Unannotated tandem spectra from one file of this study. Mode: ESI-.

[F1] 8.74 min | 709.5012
#m/z	rel_int
709.5012	1.000

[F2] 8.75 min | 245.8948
#m/z	rel_int
61.9884	1.000
199.9018	0.176
202.0788	0.108
245.8948	0.295

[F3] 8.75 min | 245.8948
#m/z	rel_int
61.9885	1.000
199.9019	0.160
202.0788	0.109
245.8950	0.229

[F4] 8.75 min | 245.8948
#m/z	rel_int
61.9884	1.000
199.9017	0.179
202.0788	0.138
245.8947	0.288

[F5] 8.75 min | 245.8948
#m/z	rel_int
61.9884	1.000
199.9017	0.152
202.0788	0.070
245.8948	0.244

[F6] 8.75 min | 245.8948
#m/z	rel_int
61.9885	1.000
245.8950	0.216

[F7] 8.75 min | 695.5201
#m/z	rel_int
695.5201	1.000

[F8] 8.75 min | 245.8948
#m/z	rel_int
61.9885	0.754
199.9020	0.305
245.8950	1.000

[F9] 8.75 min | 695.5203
#m/z	rel_int
202.0788	0.493
695.5170	1.000

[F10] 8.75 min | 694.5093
#m/z	rel_int
202.0788	0.200
694.5094	1.000

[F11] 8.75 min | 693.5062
#m/z	rel_int
202.0788	0.164
693.5058	1.000

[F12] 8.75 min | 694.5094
#m/z	rel_int
693.5063	1.000
694.5095	0.416

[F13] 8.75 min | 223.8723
#m/z	rel_int
61.9884	0.471
161.8845	1.000
223.8725	0.394

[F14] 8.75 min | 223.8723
#m/z	rel_int
61.9884	0.477
161.8845	1.000
223.8723	0.325

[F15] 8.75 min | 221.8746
#m/z	rel_int
61.9885	0.470
159.8870	1.000
221.8749	0.338

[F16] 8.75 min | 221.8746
#m/z	rel_int
61.9884	0.455
159.8869	1.000
221.8747	0.344

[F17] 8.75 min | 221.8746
#m/z	rel_int
61.9884	0.466
159.8869	1.000
221.8747	0.391

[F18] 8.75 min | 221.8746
#m/z	rel_int
61.9884	0.509
159.8868	1.000
221.8746	0.332

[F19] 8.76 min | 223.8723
#m/z	rel_int
61.9884	0.449
161.8846	1.000
202.0788	0.108
223.8724	0.349

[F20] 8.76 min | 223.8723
#m/z	rel_int
61.9884	0.491
161.8844	1.000
223.8723	0.332

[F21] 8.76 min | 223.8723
#m/z	rel_int
61.9884	0.499
161.8845	1.000
223.8724	0.333

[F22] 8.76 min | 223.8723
#m/z	rel_int
61.9885	0.462
161.8846	1.000

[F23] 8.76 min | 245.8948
#m/z	rel_int
61.9884	0.702
199.9017	0.292
202.0788	0.129
245.8948	1.000

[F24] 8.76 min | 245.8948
#m/z	rel_int
61.9884	0.701
199.9017	0.300
202.0788	0.124
245.8949	1.000

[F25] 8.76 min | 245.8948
#m/z	rel_int
61.9884	0.695
199.9017	0.319
202.0788	0.127
245.8947	1.000

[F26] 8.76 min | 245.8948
#m/z	rel_int
61.9884	0.787
199.9018	0.351
202.0788	0.117
245.8949	1.000

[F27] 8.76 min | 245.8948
#m/z	rel_int
61.9884	0.772
199.9016	0.343
245.8946	1.000

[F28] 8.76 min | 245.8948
#m/z	rel_int
61.9884	0.733
199.9017	0.306
245.8948	1.000

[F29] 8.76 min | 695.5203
#m/z	rel_int
202.0788	0.307
695.5162	1.000

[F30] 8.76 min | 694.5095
#m/z	rel_int
202.0788	0.162
694.5098	1.000
